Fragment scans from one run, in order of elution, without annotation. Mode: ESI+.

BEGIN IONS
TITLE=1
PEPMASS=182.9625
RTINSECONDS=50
105.003 51
116.988 74
134.999 979
144.983 65
145.035 60
153.010 602
162.994 999
172.978 70
173.013 37
173.030 123
END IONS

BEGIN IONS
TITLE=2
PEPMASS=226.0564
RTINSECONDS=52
136.997 163
155.007 101
164.992 189
174.976 32
185.030 65
192.987 459
202.971 79
203.040 93
220.982 999
226.057 66
END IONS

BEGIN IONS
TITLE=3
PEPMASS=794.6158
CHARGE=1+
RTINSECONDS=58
122.925 999
206.886 560
290.847 562
374.809 33
458.770 29
END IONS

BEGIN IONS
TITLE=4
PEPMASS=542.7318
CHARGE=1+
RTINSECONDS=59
122.925 999
206.886 626
290.847 201
END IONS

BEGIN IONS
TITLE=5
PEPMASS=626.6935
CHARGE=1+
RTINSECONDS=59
122.925 999
206.886 565
223.025 20
290.847 411
END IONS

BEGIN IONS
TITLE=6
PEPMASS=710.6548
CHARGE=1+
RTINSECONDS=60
122.925 999
206.886 561
290.847 502
END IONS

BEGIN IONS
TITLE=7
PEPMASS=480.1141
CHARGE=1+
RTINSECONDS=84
140.002 94
158.013 199
176.023 66
186.008 140
204.018 894
222.029 591
242.052 42
243.054 39
315.050 300
333.060 999
END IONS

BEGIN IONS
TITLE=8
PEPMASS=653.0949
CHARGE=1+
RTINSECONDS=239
98.984 25
119.011 55
120.966 57
199.022 121
217.033 87
246.998 61
265.009 55
283.019 702
375.054 281
393.065 999
END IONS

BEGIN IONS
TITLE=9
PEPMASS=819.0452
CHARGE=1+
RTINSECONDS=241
196.953 323
214.963 650
238.963 290
294.929 438
318.929 348
336.940 316
378.951 340
438.972 223
498.993 308
559.015 999
END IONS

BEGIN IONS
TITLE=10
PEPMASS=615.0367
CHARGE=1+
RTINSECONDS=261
134.997 205
143.002 364
161.013 999
186.992 245
205.002 478
223.013 347
248.992 299
267.003 268
404.999 466
423.009 411
END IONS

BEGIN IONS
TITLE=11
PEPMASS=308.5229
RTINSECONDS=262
111.002 359
120.008 226
129.019 260
143.011 265
144.008 211
156.997 353
166.003 262
180.000 220
189.005 999
212.008 403
END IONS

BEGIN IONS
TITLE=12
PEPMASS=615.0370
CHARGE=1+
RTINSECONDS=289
134.997 185
143.002 425
161.013 999
186.992 266
205.002 538
223.013 378
248.992 298
267.003 294
404.999 478
423.009 395
END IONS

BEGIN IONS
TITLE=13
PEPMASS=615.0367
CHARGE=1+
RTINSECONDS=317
134.997 213
143.002 407
161.013 999
186.992 248
205.002 508
223.013 331
248.992 257
267.003 264
404.999 411
423.009 410
END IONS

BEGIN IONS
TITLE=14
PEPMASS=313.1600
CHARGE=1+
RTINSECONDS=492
103.054 32
120.081 999
166.087 51
295.152 141
313.162 665
END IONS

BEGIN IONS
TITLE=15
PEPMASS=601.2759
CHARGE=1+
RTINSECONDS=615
115.037 66
230.994 48
245.064 59
289.053 82
335.221 43
341.052 115
353.231 239
375.252 999
557.295 190
601.283 604
END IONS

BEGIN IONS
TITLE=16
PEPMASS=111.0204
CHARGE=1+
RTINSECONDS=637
83.049 69
87.004 93
88.004 999
89.002 26
93.070 31
97.010 661
106.015 41
END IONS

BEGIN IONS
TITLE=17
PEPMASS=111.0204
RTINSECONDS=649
78.999 21
83.049 67
87.004 91
88.004 999
89.002 25
93.070 23
97.010 655
102.956 22
106.015 34
END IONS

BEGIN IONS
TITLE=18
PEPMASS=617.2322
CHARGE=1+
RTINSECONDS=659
84.960 98
143.002 98
161.013 208
201.007 139
264.969 163
282.980 285
300.990 135
317.179 395
335.190 111
617.231 999
END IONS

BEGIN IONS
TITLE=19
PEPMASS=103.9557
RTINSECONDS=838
86.060 250
86.097 320
87.044 999
87.100 32
END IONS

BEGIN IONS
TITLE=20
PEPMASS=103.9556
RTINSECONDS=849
86.060 243
86.097 202
87.044 999
87.100 20
END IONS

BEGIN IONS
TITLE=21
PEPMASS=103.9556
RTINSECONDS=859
86.060 276
86.097 99
87.044 999
END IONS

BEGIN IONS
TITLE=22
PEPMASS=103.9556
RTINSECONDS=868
86.060 246
86.097 81
87.044 999
END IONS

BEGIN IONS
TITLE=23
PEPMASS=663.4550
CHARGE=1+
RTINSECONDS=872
91.054 27
147.117 46
251.047 89
327.078 999
383.141 559
439.204 711
495.267 865
551.329 571
607.393 345
663.456 65
END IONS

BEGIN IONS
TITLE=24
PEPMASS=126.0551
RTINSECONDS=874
108.045 217
126.055 999
END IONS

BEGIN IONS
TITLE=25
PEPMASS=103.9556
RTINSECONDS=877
80.940 26
86.060 225
87.044 999
87.978 22
END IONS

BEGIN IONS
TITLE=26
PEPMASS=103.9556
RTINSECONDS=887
71.925 31
86.060 204
87.044 999
90.068 37
END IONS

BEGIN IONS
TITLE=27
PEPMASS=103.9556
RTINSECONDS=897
86.060 170
87.044 999
END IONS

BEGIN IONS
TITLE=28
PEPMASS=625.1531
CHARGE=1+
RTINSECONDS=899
71.403 20
249.061 999
291.072 118
335.062 284
END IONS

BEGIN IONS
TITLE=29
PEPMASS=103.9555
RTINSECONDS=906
83.855 28
86.060 227
87.044 999
END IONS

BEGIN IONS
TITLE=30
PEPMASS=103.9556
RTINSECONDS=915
80.940 51
86.060 280
87.044 999
103.956 55
END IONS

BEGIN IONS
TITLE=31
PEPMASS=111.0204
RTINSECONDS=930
87.004 35
88.004 999
89.002 28
97.010 691
106.015 39
END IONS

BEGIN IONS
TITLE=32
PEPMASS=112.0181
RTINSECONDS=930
71.941 20
77.013 23
88.004 92
89.002 999
97.010 62
98.007 667
98.017 92
100.011 40
107.013 33
END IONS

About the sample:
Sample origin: Solanum lycopersicum
Acquired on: Q Exactive
Extract: methanol-water (1:1)
Method: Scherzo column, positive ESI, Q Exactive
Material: Seed
Study: Tomato Endophyte Positive Mode
